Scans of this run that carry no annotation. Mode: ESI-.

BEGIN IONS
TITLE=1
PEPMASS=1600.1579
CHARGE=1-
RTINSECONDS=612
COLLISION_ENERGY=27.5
111.084 7
184.417 10
211.347 11
255.234 22
279.233 100
303.234 21
305.250 56
399.818 16
756.553 20
768.558 22
1510.446 18
END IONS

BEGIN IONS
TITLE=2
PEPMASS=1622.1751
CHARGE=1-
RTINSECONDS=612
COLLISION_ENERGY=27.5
119.354 13
127.992 13
139.410 14
159.066 15
167.048 13
181.368 15
215.001 15
255.233 25
303.234 89
304.238 23
305.249 100
372.799 20
468.199 22
504.815 21
668.167 21
1030.429 27
END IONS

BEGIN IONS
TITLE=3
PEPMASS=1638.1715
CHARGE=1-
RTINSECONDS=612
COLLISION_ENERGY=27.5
122.371 9
154.523 11
173.236 12
217.338 12
255.235 43
262.185 12
281.248 12
305.248 100
306.252 19
331.264 53
332.269 13
450.535 13
472.738 15
497.188 13
535.767 16
571.768 14
768.558 24
1200.366 19
1551.469 18
END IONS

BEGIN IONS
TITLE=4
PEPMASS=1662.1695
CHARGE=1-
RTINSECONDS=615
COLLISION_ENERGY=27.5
116.315 9
132.108 8
141.640 9
172.925 9
188.957 11
255.234 32
283.265 62
305.249 100
306.081 16
327.232 81
508.337 17
591.005 15
768.553 22
818.571 54
977.307 18
1038.538 20
1346.551 19
END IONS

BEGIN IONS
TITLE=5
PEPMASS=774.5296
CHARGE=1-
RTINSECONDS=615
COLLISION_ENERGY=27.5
91.972 7
91.978 9
199.119 4
255.233 33
281.249 100
311.695 4
327.232 4
382.710 5
472.289 4
END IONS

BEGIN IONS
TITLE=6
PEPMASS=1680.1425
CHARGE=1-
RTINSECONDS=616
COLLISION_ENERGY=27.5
131.412 38
140.577 39
144.851 42
157.545 47
340.029 69
343.801 60
400.080 71
400.130 70
402.562 64
921.128 100
1147.715 82
1175.844 93
END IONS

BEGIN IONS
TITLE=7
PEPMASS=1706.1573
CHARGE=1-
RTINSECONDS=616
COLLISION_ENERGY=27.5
129.806 46
214.753 55
305.670 68
403.673 60
405.903 80
699.232 86
890.835 92
1544.074 100
END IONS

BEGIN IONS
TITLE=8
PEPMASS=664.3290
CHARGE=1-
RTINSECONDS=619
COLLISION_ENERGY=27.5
91.976 51
102.950 24
146.940 100
164.992 10
173.070 10
190.929 87
280.784 11
END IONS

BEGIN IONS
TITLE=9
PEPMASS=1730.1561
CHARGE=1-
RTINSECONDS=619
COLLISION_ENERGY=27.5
127.338 43
128.976 45
147.581 54
166.149 54
167.667 67
206.861 57
246.409 63
246.919 70
307.731 82
485.449 94
488.707 83
740.550 100
808.888 96
833.878 91
END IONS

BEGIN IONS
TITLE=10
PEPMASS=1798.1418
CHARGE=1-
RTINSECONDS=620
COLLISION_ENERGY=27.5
149.258 43
150.921 61
331.045 67
346.233 79
406.525 83
1375.499 100
END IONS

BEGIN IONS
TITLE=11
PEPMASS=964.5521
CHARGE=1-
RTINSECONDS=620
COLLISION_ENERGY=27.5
91.973 76
112.987 100
813.254 22
917.990 19
END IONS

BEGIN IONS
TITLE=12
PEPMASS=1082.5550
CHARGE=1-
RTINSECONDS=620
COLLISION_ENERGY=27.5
91.974 86
112.987 100
273.091 11
315.668 10
338.288 12
782.793 12
END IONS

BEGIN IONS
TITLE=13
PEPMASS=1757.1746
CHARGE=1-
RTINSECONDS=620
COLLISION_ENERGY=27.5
147.329 43
158.204 53
218.494 53
264.128 66
311.795 63
410.410 69
668.544 72
957.440 75
1013.420 79
1161.864 83
1430.931 100
END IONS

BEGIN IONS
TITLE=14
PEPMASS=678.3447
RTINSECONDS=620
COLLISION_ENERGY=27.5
76.091 28
90.084 32
91.973 100
91.979 74
151.186 34
160.956 78
160.992 46
182.234 34
204.981 36
349.818 31
514.897 38
574.761 34
613.827 36
616.764 37
END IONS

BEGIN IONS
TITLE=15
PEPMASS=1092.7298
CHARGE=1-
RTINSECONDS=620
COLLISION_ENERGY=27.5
91.974 100
102.950 21
146.940 55
172.166 18
190.930 55
670.987 26
736.430 23
END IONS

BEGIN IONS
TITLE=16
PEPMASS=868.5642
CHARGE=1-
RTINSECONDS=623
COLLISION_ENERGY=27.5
91.973 55
125.920 14
175.115 15
227.771 17
281.250 43
283.239 28
283.265 54
305.249 53
327.232 100
465.431 17
493.188 19
702.943 20
END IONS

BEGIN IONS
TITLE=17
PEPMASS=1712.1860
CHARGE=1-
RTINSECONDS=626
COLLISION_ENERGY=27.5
151.056 11
156.103 12
166.977 12
199.124 12
275.604 13
283.239 32
283.265 64
325.893 16
327.233 100
418.723 17
508.339 19
818.573 43
819.581 39
921.591 21
END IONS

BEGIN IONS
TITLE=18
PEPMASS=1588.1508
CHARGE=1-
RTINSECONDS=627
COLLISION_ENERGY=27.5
142.867 14
143.957 16
156.621 14
218.425 16
239.376 19
255.233 100
281.249 80
305.248 100
442.914 21
480.316 25
527.416 25
604.548 24
689.245 24
744.555 27
1054.423 30
1476.237 27
1574.477 28
END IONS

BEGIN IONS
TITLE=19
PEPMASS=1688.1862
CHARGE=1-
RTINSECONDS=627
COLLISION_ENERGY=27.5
143.502 47
232.387 71
283.266 89
327.234 98
503.772 93
685.324 100
1111.152 90
END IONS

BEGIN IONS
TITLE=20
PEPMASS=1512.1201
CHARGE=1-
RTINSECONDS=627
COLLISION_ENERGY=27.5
109.889 10
138.743 10
190.339 10
255.233 100
718.542 27
811.055 11
1350.012 15
1428.615 15
END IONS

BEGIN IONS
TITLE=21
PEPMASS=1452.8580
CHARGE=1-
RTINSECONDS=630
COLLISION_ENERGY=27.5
117.047 13
142.053 14
158.047 16
244.191 14
306.083 92
726.818 16
732.754 17
923.797 18
1145.751 22
1199.487 21
1452.856 100
END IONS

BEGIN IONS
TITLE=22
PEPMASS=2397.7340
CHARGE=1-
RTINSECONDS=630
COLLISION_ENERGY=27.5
191.318 10
200.672 9
255.234 28
281.249 100
283.265 18
327.233 19
744.555 52
747.410 13
818.559 15
1621.501 15
END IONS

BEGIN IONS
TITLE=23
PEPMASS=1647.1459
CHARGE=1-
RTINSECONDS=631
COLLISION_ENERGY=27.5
127.003 19
209.426 22
216.207 24
236.278 23
237.461 21
283.265 29
514.231 30
528.048 28
598.613 26
652.793 30
887.572 100
934.998 34
996.975 35
1414.857 36
1425.570 35
END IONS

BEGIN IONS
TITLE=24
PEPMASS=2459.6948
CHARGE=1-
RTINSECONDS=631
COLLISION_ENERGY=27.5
189.385 55
281.248 86
282.955 59
763.203 87
2365.573 100
END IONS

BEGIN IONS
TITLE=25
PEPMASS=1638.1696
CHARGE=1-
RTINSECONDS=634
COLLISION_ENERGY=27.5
138.981 9
143.553 8
174.200 10
255.233 30
281.250 100
282.253 30
283.239 17
283.266 28
311.199 12
312.974 13
327.233 54
328.236 16
347.666 12
363.833 14
381.593 13
423.374 15
567.875 16
651.072 13
744.549 34
745.561 35
746.441 16
818.585 19
819.566 21
881.366 15
997.147 16
END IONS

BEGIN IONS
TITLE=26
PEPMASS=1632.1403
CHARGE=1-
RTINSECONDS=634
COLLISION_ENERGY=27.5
112.987 100
127.528 4
193.023 4
222.878 5
255.234 12
258.266 6
274.651 5
281.249 40
488.239 6
664.492 6
692.081 6
744.557 12
745.558 14
760.048 6
1297.863 9
END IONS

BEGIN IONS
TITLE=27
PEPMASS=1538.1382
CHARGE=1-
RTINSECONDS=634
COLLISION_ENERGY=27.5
108.139 7
121.975 7
155.084 7
168.045 8
194.806 8
227.201 9
255.233 100
256.236 33
281.249 100
282.252 24
718.545 15
719.539 15
744.556 19
745.562 9
761.029 8
828.687 8
835.697 9
END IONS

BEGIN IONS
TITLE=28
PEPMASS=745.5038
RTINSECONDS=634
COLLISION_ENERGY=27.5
168.044 5
255.233 38
256.237 22
281.249 100
282.252 71
END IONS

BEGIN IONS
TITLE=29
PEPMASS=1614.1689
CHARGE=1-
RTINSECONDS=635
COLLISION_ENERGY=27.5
201.640 22
255.234 33
256.235 23
281.248 100
283.265 39
303.234 83
305.250 39
468.964 27
542.505 26
666.653 38
794.569 31
795.599 29
1201.607 32
1334.269 30
END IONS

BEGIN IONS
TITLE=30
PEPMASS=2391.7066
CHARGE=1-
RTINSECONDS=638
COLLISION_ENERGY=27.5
198.156 10
200.368 12
247.788 11
253.175 12
255.233 20
259.762 11
281.249 100
289.964 13
421.096 15
540.409 15
598.670 15
606.564 14
744.554 64
1004.491 17
1466.922 20
END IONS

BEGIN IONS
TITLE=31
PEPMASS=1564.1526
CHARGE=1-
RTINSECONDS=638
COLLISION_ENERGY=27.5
255.233 31
281.249 100
480.311 5
744.557 40
END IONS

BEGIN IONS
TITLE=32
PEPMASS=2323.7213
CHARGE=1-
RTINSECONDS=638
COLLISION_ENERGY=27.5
255.233 32
281.249 100
282.252 8
480.310 5
744.556 45
745.563 8
END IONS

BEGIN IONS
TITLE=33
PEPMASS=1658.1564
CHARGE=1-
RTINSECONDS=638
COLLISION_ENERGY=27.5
159.621 54
169.781 52
281.249 99
282.253 64
345.699 80
949.290 87
1072.749 97
1531.306 100
END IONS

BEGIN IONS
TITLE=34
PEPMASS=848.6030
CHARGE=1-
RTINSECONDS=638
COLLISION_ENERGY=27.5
84.957 5
89.025 100
91.972 10
91.978 9
115.915 5
216.065 6
249.210 5
255.233 6
281.248 16
382.712 6
END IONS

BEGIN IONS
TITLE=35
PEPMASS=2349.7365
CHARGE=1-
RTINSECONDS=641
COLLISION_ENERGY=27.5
255.233 20
281.249 100
282.252 8
744.559 29
770.571 15
END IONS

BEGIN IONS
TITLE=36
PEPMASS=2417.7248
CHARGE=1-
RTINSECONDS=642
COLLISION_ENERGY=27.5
198.819 19
208.504 20
209.300 22
224.479 21
263.453 22
281.248 100
387.563 26
392.517 24
611.654 29
660.125 27
744.563 39
1109.746 31
1125.022 29
1265.578 39
1266.245 33
1502.680 31
END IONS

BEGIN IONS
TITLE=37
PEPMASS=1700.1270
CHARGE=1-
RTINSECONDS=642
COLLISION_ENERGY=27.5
127.396 50
173.281 57
356.546 66
659.811 79
1272.093 100
END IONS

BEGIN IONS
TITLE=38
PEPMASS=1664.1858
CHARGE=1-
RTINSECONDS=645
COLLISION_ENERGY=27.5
259.243 5
283.264 45
284.268 8
303.233 100
304.236 24
508.343 10
794.571 25
795.575 17
END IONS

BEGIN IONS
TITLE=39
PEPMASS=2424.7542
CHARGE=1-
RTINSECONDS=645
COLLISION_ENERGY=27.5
253.219 5
255.233 16
259.243 9
281.249 48
282.251 6
283.265 45
303.233 100
304.237 7
413.720 5
508.342 11
744.560 23
794.570 53
795.580 9
963.368 5
985.373 5
1548.001 5
END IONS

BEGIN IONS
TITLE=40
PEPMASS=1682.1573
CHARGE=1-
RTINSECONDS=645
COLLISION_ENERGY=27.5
146.331 32
161.745 36
236.327 47
262.067 46
281.250 100
281.880 47
303.234 86
345.053 75
494.826 57
496.137 62
533.468 68
879.386 68
1046.399 62
END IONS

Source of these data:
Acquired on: Thermo Q Exactive Orbitrap
Run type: pooled QC
Sample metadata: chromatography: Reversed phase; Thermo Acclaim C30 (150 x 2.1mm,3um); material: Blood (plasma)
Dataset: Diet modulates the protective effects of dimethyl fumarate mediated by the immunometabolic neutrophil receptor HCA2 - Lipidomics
